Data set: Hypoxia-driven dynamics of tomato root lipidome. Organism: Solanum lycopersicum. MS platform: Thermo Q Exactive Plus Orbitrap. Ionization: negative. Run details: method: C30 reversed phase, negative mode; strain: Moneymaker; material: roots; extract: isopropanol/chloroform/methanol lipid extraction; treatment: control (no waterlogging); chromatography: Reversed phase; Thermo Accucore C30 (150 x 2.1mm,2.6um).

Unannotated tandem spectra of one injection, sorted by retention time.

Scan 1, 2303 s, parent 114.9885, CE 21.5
52.0586=27
52.9869=35
68.9943=760
71.0123=39
71.0488=45
80.0209=29
97.9298=168
99.9244=1000
114.9884=77

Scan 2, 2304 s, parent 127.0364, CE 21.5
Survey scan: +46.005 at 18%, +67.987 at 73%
71.0627=569
71.0677=1000
71.0712=654
83.0488=913
84.9892=984
109.1308=311
117.9361=290
127.0386=933

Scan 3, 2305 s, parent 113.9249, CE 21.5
52.9915=14
57.0330=19
59.0486=31
68.9942=767
69.9976=677
97.9297=141
113.9249=1000

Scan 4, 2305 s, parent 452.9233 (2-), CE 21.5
71.0618=94
71.0659=46
89.8559=26
111.0190=23
112.9843=828
125.4483=24
180.9722=496
197.5753=33
248.9605=1000
263.1411=27
295.7651=28
296.6073=31
316.9478=139
377.5465=32

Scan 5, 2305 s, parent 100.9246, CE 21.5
99.9244=351
100.9024=8
100.9246=509
100.9322=1000
100.9661=19

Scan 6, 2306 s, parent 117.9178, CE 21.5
99.8911=14
99.9244=1000
100.9245=256
101.9227=52
101.9285=14
117.9179=369

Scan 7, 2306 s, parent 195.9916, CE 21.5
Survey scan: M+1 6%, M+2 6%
53.0028=19
80.9637=269
91.9296=22
92.9275=22
93.9279=38
94.9254=43
102.9281=21
112.9840=66
114.0183=458
135.1715=19
149.9186=18
163.8889=21
164.8935=24
167.9967=109
195.9915=1000

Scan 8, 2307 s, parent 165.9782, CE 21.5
138.0181=23
165.9781=1000

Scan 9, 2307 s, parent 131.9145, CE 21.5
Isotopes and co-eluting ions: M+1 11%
71.0913=14
99.9244=98
100.9323=53
115.9194=1000

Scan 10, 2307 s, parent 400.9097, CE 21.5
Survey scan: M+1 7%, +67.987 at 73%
71.0661=938
71.0702=675
71.0735=460
100.9680=294
112.9845=1000
175.9322=268

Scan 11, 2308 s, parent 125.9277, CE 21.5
52.8148=17
63.6430=21
70.0986=173
82.8244=20
116.9535=19
122.1917=21
125.9276=1000

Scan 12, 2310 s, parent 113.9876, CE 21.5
57.0331=27
59.0487=45
68.9943=1000
69.9976=890
97.9299=727
113.9875=171

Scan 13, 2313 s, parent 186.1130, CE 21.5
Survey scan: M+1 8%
84.9368=19
99.9244=86
100.9245=25
115.9192=19
125.0959=462
142.8972=620
143.0700=21
158.8921=1000
186.1127=901

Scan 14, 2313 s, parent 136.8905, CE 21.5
93.0331=124
136.8905=1000

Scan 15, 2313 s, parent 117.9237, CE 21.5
99.9244=384
100.9245=94
101.9228=22
117.9274=1000

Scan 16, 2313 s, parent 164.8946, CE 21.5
70.0971=27
70.1012=110
93.0330=14
96.9585=102
119.9226=12
121.0283=75
164.8952=1000

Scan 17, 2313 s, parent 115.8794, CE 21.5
71.0647=63
97.9299=41
99.9244=1000
115.8772=48

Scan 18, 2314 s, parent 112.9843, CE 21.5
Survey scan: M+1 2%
59.0488=14
68.9943=1000
112.9843=92

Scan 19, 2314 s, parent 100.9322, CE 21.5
83.9293=5
100.9322=1000

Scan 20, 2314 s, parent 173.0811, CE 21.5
56.9752=33
57.0331=65
59.0125=102
70.0424=379
99.9244=154
105.0711=33
111.0803=530
113.9238=35
115.9190=79
116.9275=114
127.1110=47
131.0814=130
145.0348=124
155.8861=115
156.8937=146
173.0810=1000

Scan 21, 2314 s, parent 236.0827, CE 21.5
53.9447=50
71.0693=56
87.9238=84
91.9299=203
103.9189=342
107.9250=121
135.9928=85
145.9300=109
146.9378=95
147.9757=61
160.8855=126
161.8835=108
161.8956=76
162.8924=123
174.0092=394
176.0245=919
178.0400=1000
190.9281=99
203.9404=442
204.9397=668
236.0829=235

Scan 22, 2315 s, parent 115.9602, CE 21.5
70.2588=114
99.9244=1000
115.9585=47

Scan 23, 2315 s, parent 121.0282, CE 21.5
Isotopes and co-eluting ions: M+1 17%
71.0613=49
71.0664=135
71.0697=75
121.0282=1000

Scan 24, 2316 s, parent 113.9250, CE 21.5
68.9942=117
69.9976=122
97.9298=135
113.9249=1000

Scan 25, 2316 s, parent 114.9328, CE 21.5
68.9943=34
97.9300=102
99.9244=605
114.9328=1000

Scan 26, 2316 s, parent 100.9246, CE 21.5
70.9577=32
100.9247=1000

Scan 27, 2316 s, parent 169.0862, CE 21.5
71.0486=105
97.0645=92
125.0593=99
125.0959=1000
169.0859=529

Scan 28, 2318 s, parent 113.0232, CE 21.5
59.0488=12
68.9943=1000

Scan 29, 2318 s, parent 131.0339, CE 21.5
83.0896=21
85.0645=52
87.0436=148
98.9378=74
99.9244=355
113.9249=1000
131.0336=41

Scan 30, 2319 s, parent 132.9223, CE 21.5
69.8799=49
100.9322=120
115.9194=1000
116.9196=48
132.9223=193

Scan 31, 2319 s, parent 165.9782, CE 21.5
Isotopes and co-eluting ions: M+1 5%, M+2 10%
70.9568=32
134.0051=9
165.9781=1000

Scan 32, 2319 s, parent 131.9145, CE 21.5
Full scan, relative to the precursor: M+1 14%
70.0980=31
99.9244=81
100.9322=70
115.9194=1000

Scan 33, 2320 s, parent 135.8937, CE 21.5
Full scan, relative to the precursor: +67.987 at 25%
71.0625=156
71.0674=115
71.0706=97
108.8605=56
116.9207=62
135.8935=1000

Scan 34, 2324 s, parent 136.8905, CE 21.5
51.9224=14
93.0330=91
99.9242=16
136.8905=1000

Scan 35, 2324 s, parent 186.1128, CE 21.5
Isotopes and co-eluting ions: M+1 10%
66.8974=28
73.0977=29
76.0577=28
99.9242=93
125.0959=619
142.8972=491
142.9420=34
158.8921=777
186.1129=1000

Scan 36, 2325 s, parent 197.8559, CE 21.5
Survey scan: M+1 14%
71.0632=90
71.0682=58
71.0714=51
73.9064=23
154.8943=45
166.8901=43
187.1977=26
197.8558=1000

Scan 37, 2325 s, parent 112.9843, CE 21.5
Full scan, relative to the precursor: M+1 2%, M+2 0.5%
68.9943=1000
112.9843=102

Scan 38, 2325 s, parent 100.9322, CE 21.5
99.9244=246
100.9016=6
100.9247=228
100.9322=1000
100.9660=6

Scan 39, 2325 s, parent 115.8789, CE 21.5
99.9243=1000
115.8811=50

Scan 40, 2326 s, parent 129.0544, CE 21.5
53.0709=137
84.9370=172
84.9837=530
85.0280=363
92.0448=134
99.0545=157
99.9245=1000
129.0546=147

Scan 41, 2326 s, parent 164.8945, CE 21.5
68.0277=30
71.0635=98
71.0681=46
71.0713=44
96.9587=84
121.0281=90
164.8953=1000

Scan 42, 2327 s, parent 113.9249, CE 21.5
67.8811=5
68.9942=101
69.9976=104
70.0281=5
79.9190=5
97.9299=114
102.1036=5
113.9249=1000

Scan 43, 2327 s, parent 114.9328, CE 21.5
68.9941=36
71.0489=8
71.0582=14
71.0623=27
97.9300=111
99.9244=696
114.9328=1000

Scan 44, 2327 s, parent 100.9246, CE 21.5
99.9244=302
100.9247=286
100.9322=1000
100.9624=6

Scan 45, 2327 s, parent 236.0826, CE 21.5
74.0288=90
87.9239=113
91.9299=182
103.9187=501
145.9295=180
146.9382=117
161.8930=125
162.8924=139
174.0086=191
176.0242=612
178.0400=1000
190.9276=194
200.8497=129
203.9407=324
204.9401=298
215.7972=104
236.0847=194

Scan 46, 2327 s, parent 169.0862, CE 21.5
64.9206=50
71.0487=55
91.0454=45
114.9266=51
125.0592=99
125.0959=1000
138.1378=51
141.0908=65
162.1793=53
169.0864=455

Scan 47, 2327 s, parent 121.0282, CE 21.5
94.0282=41
100.9244=43
121.0283=1000

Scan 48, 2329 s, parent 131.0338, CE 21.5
59.0125=27
85.0647=78
87.0436=188
98.9379=85
99.9245=407
113.9249=1000
131.0340=118

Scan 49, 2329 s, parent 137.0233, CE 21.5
66.0174=128
68.0805=134
71.0621=483
71.0670=303
71.0702=317
93.0332=1000
137.0236=802

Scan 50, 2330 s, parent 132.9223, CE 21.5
69.8805=41
100.9322=98
115.9194=1000
116.9196=41
132.9222=184

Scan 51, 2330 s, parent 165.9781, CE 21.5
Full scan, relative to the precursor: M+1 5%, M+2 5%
116.9275=10
134.0065=15
143.0525=9
165.9781=1000
